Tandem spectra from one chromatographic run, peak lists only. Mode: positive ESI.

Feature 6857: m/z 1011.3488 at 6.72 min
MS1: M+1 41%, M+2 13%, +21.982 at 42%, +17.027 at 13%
# Ion m/z | rel_int
257.1143 | 31
275.1209 | 40
293.1351 | 100
465.1629 | 13
483.1763 | 11
641.1890 | 25
659.1944 | 13
803.2428 | 14
993.3213 | 46
1011.3484 | 4

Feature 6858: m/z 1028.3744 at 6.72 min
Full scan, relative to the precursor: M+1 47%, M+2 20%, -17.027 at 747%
# Ion m/z | rel_int
257.1143 | 13
275.1209 | 20
293.1303 | 100
465.1599 | 9
483.1763 | 16
641.1819 | 24
659.2052 | 21
803.2468 | 12
821.2529 | 9
993.3257 | 59

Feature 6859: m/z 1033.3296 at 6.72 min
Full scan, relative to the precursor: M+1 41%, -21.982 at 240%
# Ion m/z | rel_int
275.1256 | 20
293.1279 | 56
505.1608 | 28
641.1926 | 25
659.2161 | 20
741.1849 | 100
821.2449 | 44
993.3345 | 82
1011.3216 | 20
1028.4379 | 32

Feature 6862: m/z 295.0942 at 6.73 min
# Ion m/z | rel_int
57.0734 | 67
74.0239 | 100
75.0272 | 67
85.0316 | 67
86.0988 | 67
100.0755 | 67
101.0818 | 67
102.0576 | 67
149.0265 | 100
167.0799 | 100

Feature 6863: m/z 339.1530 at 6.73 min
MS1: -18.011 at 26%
# Ion m/z | rel_int
55.0574 | 33
67.0544 | 16
84.0805 | 33
101.0606 | 33
130.0891 | 49
153.1408 | 33
168.0677 | 33
249.0933 | 33
321.2202 | 33
339.1544 | 100

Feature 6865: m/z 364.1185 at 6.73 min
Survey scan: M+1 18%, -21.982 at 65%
# Ion m/z | rel_int
85.0342 | 6
124.0400 | 9
143.0324 | 100
191.1216 | 6
202.0658 | 22
208.0603 | 6
244.0798 | 96
275.1748 | 9
320.1985 | 13
346.2066 | 13

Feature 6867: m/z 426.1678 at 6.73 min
# Ion m/z | rel_int
59.0618 | 8
70.0678 | 8
101.0620 | 16
127.0379 | 16
128.0440 | 16
202.0658 | 24
234.0357 | 16
378.0863 | 16
378.1956 | 16
426.1648 | 100

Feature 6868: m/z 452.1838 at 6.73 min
# Ion m/z | rel_int
81.0341 | 27
86.1040 | 27
89.0669 | 27
133.0825 | 27
136.0624 | 40
173.0928 | 27
201.0861 | 27
212.0993 | 27
249.1177 | 53
381.1501 | 100

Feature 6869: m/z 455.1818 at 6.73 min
# Ion m/z | rel_int
126.0530 | 60
137.0954 | 30
168.0641 | 30
186.0751 | 60
204.0923 | 75
210.1534 | 30
211.1466 | 30
337.2213 | 45
354.2353 | 45
437.3480 | 100

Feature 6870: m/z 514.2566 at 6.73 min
# Ion m/z | rel_int
70.0667 | 100
86.1001 | 67
130.0538 | 67
134.0309 | 67
225.1654 | 100
284.1398 | 67
322.1376 | 100
324.1687 | 67
354.2300 | 67
436.2202 | 67

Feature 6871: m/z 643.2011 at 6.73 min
# Ion m/z | rel_int
186.0789 | 2
199.0983 | 2
202.0598 | 2
221.1161 | 5
257.1259 | 2
275.1142 | 2
322.0620 | 2
497.1865 | 7
514.2412 | 7
643.2053 | 100

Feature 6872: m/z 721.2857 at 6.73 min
# Ion m/z | rel_int
86.0988 | 5
173.1316 | 5
217.0871 | 5
276.1221 | 5
463.2106 | 10
497.1896 | 10
643.2125 | 38
643.3586 | 10
703.2688 | 10
721.2817 | 100

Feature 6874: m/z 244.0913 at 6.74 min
# Ion m/z | rel_int
58.0681 | 18
70.0725 | 9
83.0041 | 14
84.0869 | 100
98.0627 | 9
100.1134 | 64
101.0111 | 23
111.0431 | 14
112.0687 | 9
116.0699 | 18

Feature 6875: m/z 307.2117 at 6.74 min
# Ion m/z | rel_int
59.0575 | 33
84.0805 | 100
100.1134 | 67
111.0431 | 67
112.1089 | 67
155.1191 | 67
199.1557 | 67
212.1790 | 67
262.1752 | 67
289.1526 | 67

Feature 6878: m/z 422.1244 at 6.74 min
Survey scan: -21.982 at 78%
# Ion m/z | rel_int
70.0678 | 6
86.0661 | 6
97.0177 | 6
102.0930 | 6
127.0885 | 6
203.0576 | 25
260.0793 | 19
305.0750 | 13
380.1300 | 13
422.1273 | 100

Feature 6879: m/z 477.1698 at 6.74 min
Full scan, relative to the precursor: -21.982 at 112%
# Ion m/z | rel_int
86.0987 | 15
109.0692 | 15
127.0362 | 15
129.1020 | 15
175.0003 | 15
186.0769 | 15
187.1212 | 15
372.1284 | 31
422.1244 | 46
477.1627 | 100

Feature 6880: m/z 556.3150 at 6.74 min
# Ion m/z | rel_int
70.0666 | 5
89.0655 | 5
138.0513 | 5
202.0656 | 5
369.1903 | 5
442.2841 | 5
477.1627 | 5
477.3131 | 5
539.2897 | 8
556.3132 | 100

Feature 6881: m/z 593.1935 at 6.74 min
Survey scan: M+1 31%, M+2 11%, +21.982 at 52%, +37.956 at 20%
# Ion m/z | rel_int
133.0532 | 2
137.0460 | 100
241.0680 | 2
464.1725 | 3
556.3198 | 15
557.1985 | 2
575.2246 | 4

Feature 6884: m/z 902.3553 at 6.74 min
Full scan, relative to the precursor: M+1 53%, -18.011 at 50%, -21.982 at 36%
# Ion m/z | rel_int
163.0537 | 13
204.0822 | 13
353.1330 | 13
381.1855 | 13
431.0930 | 13
479.1170 | 25
515.1686 | 13
597.2855 | 25
615.1732 | 100
615.2847 | 13

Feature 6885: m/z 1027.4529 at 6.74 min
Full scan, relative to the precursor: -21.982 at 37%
# Ion m/z | rel_int
468.2049 | 2
752.2328 | 2
816.3235 | 2
881.2685 | 2
893.7313 | 2
902.0308 | 2
902.3220 | 14
902.4993 | 4
902.7949 | 2
1027.4381 | 100

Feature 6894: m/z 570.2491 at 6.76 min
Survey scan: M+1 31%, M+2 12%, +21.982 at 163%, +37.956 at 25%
# Ion m/z | rel_int
173.0907 | 80
230.1243 | 10
323.1444 | 10
352.1538 | 30
371.2207 | 10
380.1572 | 38
384.1818 | 66
398.1500 | 28
552.1974 | 66
570.2437 | 100

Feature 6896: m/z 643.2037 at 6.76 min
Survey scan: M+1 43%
# Ion m/z | rel_int
235.0750 | 2
386.1537 | 2
411.2127 | 5
414.2532 | 2
463.1859 | 5
574.2204 | 5
592.2303 | 45
598.4053 | 5
625.2483 | 5
643.1975 | 100

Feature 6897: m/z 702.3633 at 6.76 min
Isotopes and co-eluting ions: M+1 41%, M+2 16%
# Ion m/z | rel_int
177.0904 | 9
183.1479 | 9
243.1386 | 9
330.1260 | 19
331.2376 | 19
443.1709 | 28
522.1483 | 19
643.1975 | 100
643.3436 | 28
658.3468 | 19

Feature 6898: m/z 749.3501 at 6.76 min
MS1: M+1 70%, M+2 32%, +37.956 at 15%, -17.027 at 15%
# Ion m/z | rel_int
181.0619 | 14
199.0704 | 14
359.1901 | 58
373.1563 | 45
391.1764 | 49
486.2206 | 21
487.2096 | 21
526.2054 | 35
702.3329 | 56
749.3561 | 100

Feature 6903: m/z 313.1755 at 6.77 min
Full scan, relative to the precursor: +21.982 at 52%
# Ion m/z | rel_int
70.0713 | 28
91.0591 | 18
95.0484 | 18
100.1119 | 18
116.0743 | 28
169.0983 | 18
170.1562 | 18
223.1432 | 87
253.1525 | 37
313.1785 | 100

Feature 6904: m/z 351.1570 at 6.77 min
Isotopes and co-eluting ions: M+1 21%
# Ion m/z | rel_int
60.0834 | 9
69.0364 | 4
84.0843 | 6
85.0314 | 100
144.1047 | 6
148.0603 | 17
171.0666 | 42
212.1747 | 19
333.1713 | 6
351.1602 | 18

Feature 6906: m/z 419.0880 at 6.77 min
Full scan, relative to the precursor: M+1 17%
# Ion m/z | rel_int
69.0376 | 4
70.0642 | 2
71.0866 | 4
97.0314 | 100
104.9682 | 4
195.0049 | 17
218.9958 | 4
237.0115 | 63
401.0826 | 5
419.0893 | 88

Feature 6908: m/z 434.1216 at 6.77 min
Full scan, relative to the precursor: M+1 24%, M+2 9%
# Ion m/z | rel_int
122.0726 | 3
127.0377 | 3
141.0475 | 3
147.1128 | 3
202.0654 | 100
234.1472 | 2
244.0794 | 28
284.1133 | 2
432.2195 | 3
434.1206 | 17

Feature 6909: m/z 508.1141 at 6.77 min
# Ion m/z | rel_int
130.0488 | 28
151.0488 | 28
154.0043 | 28
185.0411 | 28
201.0300 | 28
202.0634 | 100
226.0811 | 28
244.0728 | 28
379.0728 | 84
433.0906 | 43

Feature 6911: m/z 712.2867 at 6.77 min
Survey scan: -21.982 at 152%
# Ion m/z | rel_int
99.0448 | 18
163.0625 | 44
173.0833 | 26
177.0828 | 18
191.0941 | 56
325.1024 | 18
336.1533 | 18
386.2115 | 18
539.2990 | 18
556.3094 | 100

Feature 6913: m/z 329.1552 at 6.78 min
# Ion m/z | rel_int
69.0377 | 10
97.0316 | 100
98.9876 | 28
114.0936 | 73
122.9827 | 6
156.1430 | 6
170.1564 | 24
194.9973 | 8
198.1595 | 24
237.0161 | 6

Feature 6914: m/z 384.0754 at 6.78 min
# Ion m/z | rel_int
59.0510 | 50
70.0678 | 100
97.0288 | 75
98.0614 | 50
138.0563 | 100
144.0644 | 50
170.1564 | 75
198.1536 | 75
204.0883 | 50
224.1269 | 50

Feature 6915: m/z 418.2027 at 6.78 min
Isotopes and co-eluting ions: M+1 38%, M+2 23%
# Ion m/z | rel_int
46.0671 | 17
70.0702 | 17
84.0805 | 25
114.0951 | 25
197.1006 | 34
210.1513 | 100
355.2144 | 25
356.2349 | 25
373.2381 | 42
418.2071 | 42

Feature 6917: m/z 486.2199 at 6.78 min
# Ion m/z | rel_int
70.0714 | 40
114.0936 | 80
181.0621 | 40
210.1594 | 60
211.1078 | 60
337.2212 | 60
439.2425 | 60
468.3206 | 60
469.3156 | 80
486.2241 | 100

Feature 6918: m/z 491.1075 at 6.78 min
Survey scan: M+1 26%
# Ion m/z | rel_int
97.0302 | 17
138.0216 | 3
142.0441 | 3
237.0118 | 27
283.1221 | 3
329.0573 | 100
345.1248 | 5
372.1231 | 17
390.1212 | 3
491.1012 | 36

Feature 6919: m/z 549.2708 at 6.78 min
# Ion m/z | rel_int
126.0593 | 40
240.1352 | 40
266.1517 | 40
329.0650 | 100
338.1689 | 40
372.1285 | 40
385.1605 | 40
487.2069 | 60
491.1790 | 80
491.3192 | 80

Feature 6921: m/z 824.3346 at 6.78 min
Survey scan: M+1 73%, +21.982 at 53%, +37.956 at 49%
# Ion m/z | rel_int
99.0505 | 16
173.0798 | 16
191.0924 | 16
205.0752 | 16
275.1188 | 47
325.1028 | 16
381.1363 | 16
637.2635 | 31
754.3273 | 31
824.3292 | 100

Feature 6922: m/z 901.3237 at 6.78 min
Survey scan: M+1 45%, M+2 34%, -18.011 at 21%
# Ion m/z | rel_int
232.1177 | 25
289.1383 | 50
307.1526 | 25
435.1143 | 50
595.1891 | 50
723.2302 | 50
741.2352 | 50
754.3737 | 50
806.3929 | 50
824.3211 | 100

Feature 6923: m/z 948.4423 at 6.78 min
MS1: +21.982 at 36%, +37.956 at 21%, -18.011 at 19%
# Ion m/z | rel_int
469.1908 | 9
560.2845 | 3
672.2585 | 3
741.4150 | 3
779.3052 | 3
799.8140 | 3
824.3372 | 3
900.8961 | 3
901.2969 | 15
948.4353 | 100

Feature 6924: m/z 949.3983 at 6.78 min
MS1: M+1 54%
# Ion m/z | rel_int
258.1092 | 67
306.1510 | 100
446.1107 | 33
469.1969 | 33
470.1836 | 67
504.2204 | 100
523.1511 | 33
644.2534 | 33
673.2390 | 33
914.3036 | 67

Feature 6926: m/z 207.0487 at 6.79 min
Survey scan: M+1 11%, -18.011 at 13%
# Ion m/z | rel_int
55.0574 | 21
97.0343 | 25
100.0839 | 25
106.0640 | 25
133.0192 | 100
136.0935 | 25
147.0738 | 50
161.0592 | 25
189.0330 | 25
191.0011 | 50

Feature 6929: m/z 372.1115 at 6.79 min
# Ion m/z | rel_int
114.0921 | 22
115.0397 | 18
128.0710 | 19
143.0340 | 37
161.0449 | 37
182.1567 | 29
210.1472 | 100
211.1507 | 19
228.1632 | 13
245.1940 | 15

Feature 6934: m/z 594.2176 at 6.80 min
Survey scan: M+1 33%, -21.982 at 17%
# Ion m/z | rel_int
137.0460 | 100
138.0480 | 30
141.0193 | 30
159.0254 | 30
163.0574 | 42
191.0594 | 30
207.0864 | 24
353.1041 | 18
448.2057 | 18
594.2261 | 59

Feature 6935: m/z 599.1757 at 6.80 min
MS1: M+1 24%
# Ion m/z | rel_int
137.0509 | 4
138.0349 | 2
159.0325 | 4
188.0932 | 4
393.1107 | 4
468.3024 | 4
555.2533 | 4
581.3820 | 4
594.2261 | 6
599.1727 | 100

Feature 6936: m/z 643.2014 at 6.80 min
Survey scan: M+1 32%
# Ion m/z | rel_int
218.0633 | 1
227.1010 | 1
244.1258 | 1
259.1238 | 1
275.1071 | 1
365.1084 | 1
598.4161 | 1
599.1795 | 4
608.2361 | 1
643.1945 | 100

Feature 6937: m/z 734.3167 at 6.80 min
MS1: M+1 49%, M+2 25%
# Ion m/z | rel_int
59.0661 | 2
138.0613 | 2
167.0853 | 2
178.0643 | 2
186.0789 | 2
436.1702 | 4
579.2526 | 4
643.1945 | 34
716.2895 | 4
734.3188 | 100

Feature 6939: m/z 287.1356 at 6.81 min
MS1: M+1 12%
# Ion m/z | rel_int
58.0681 | 20
84.0830 | 3
85.0328 | 2
88.0789 | 14
100.0796 | 4
102.0972 | 100
180.1046 | 2
200.0769 | 13

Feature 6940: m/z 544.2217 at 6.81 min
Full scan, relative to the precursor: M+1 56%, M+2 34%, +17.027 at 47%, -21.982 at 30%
# Ion m/z | rel_int
58.0713 | 9
70.0654 | 9
100.0796 | 23
102.0944 | 32
110.0605 | 9
140.0746 | 9
158.0857 | 9
190.1106 | 100
204.0882 | 23
354.1821 | 19

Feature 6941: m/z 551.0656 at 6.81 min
# Ion m/z | rel_int
86.0974 | 33
100.0754 | 33
113.0362 | 67
190.1067 | 100
202.0616 | 100
213.0231 | 67
227.0670 | 100
507.1780 | 67
507.3078 | 67
544.2548 | 67

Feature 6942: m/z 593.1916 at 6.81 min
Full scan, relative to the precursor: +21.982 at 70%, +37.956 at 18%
# Ion m/z | rel_int
133.0516 | 4
137.0459 | 100
306.0820 | 3
431.1396 | 3
542.2601 | 3
549.2493 | 3
551.1974 | 6
558.1110 | 3

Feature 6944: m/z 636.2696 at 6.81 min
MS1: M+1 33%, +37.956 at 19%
# Ion m/z | rel_int
148.0604 | 15
171.0667 | 8
248.1204 | 8
316.1425 | 100
456.0730 | 15
484.2737 | 15
592.2167 | 15
615.1625 | 30
615.2950 | 15
618.1741 | 15

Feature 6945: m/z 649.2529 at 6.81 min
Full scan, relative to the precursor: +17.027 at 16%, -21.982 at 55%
# Ion m/z | rel_int
126.0529 | 20
215.1058 | 20
316.1500 | 20
406.1646 | 20
423.1672 | 20
470.1651 | 20
546.2170 | 40
574.2172 | 40
631.2256 | 60
636.2668 | 100

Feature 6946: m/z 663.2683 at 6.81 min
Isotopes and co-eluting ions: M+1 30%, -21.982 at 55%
# Ion m/z | rel_int
86.0974 | 1
126.0513 | 1
184.0695 | 1
534.2205 | 2
607.3696 | 1
645.2485 | 2
646.1948 | 1
649.2455 | 11
649.3816 | 1
663.2598 | 100

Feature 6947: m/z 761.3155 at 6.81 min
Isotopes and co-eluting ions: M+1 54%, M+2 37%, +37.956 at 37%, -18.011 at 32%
# Ion m/z | rel_int
104.0704 | 7
111.0475 | 7
204.0882 | 17
232.1154 | 32
283.0486 | 10
350.1499 | 10
366.1292 | 13
394.1700 | 17
597.2476 | 13
663.2634 | 100

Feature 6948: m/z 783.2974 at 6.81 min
# Ion m/z | rel_int
111.0475 | 8
120.0657 | 8
129.0540 | 11
230.1030 | 8
232.1218 | 18
248.1137 | 27
262.1296 | 8
479.2307 | 11
547.2224 | 8
783.2916 | 100

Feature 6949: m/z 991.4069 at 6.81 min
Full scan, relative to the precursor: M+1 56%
# Ion m/z | rel_int
186.0769 | 18
232.1133 | 18
248.1160 | 18
262.1251 | 18
433.1552 | 18
614.2323 | 36
783.2837 | 100
783.4332 | 36
826.3351 | 36
973.4342 | 36

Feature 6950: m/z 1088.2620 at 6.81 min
# Ion m/z | rel_int
257.1099 | 11
262.1319 | 17
263.1294 | 11
433.1903 | 6
524.2345 | 11
826.3513 | 11
827.3615 | 11
991.4003 | 100
991.5728 | 17
1070.4312 | 11

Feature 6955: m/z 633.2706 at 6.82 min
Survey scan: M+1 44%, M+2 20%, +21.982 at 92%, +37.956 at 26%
# Ion m/z | rel_int
70.0665 | 21
187.0690 | 21
288.1089 | 31
316.1122 | 90
401.1641 | 81
407.1759 | 31
445.1430 | 100
513.2115 | 31
553.2277 | 31
627.2699 | 51

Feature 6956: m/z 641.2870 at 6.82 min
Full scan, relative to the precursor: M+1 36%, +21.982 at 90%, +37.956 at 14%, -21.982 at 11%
# Ion m/z | rel_int
244.1276 | 17
257.1164 | 6
301.1576 | 7
380.1514 | 18
398.1609 | 6
438.1910 | 6
455.2266 | 10
606.2406 | 16
624.2468 | 8
641.2811 | 100

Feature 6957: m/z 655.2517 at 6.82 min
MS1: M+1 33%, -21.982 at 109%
# Ion m/z | rel_int
213.1234 | 7
227.1049 | 7
244.1210 | 7
302.1339 | 7
310.1394 | 7
380.1405 | 7
398.1693 | 7
538.2551 | 11
641.2846 | 35
655.2527 | 100

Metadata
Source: Haliotis discus hannai
Acquired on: ABI Sciex 5600 TripleTOF
Acclimation: 30 °C for 62 days
Treatment: 31 °C acute heat for 3 hours
Material: hepatopancreas
Method: positive ion mode, HILIC
Sample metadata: chromatography: HILIC; Acquity UPLC BEH Amide (100 x 2.1mm, 1.7µm); heat exposure: group H exposure to 31°C for 3hours
Study: Metabolomics Adaptation of Juvenile Pacific Abalone Haliotis discus hannai to Heat Stress
Repository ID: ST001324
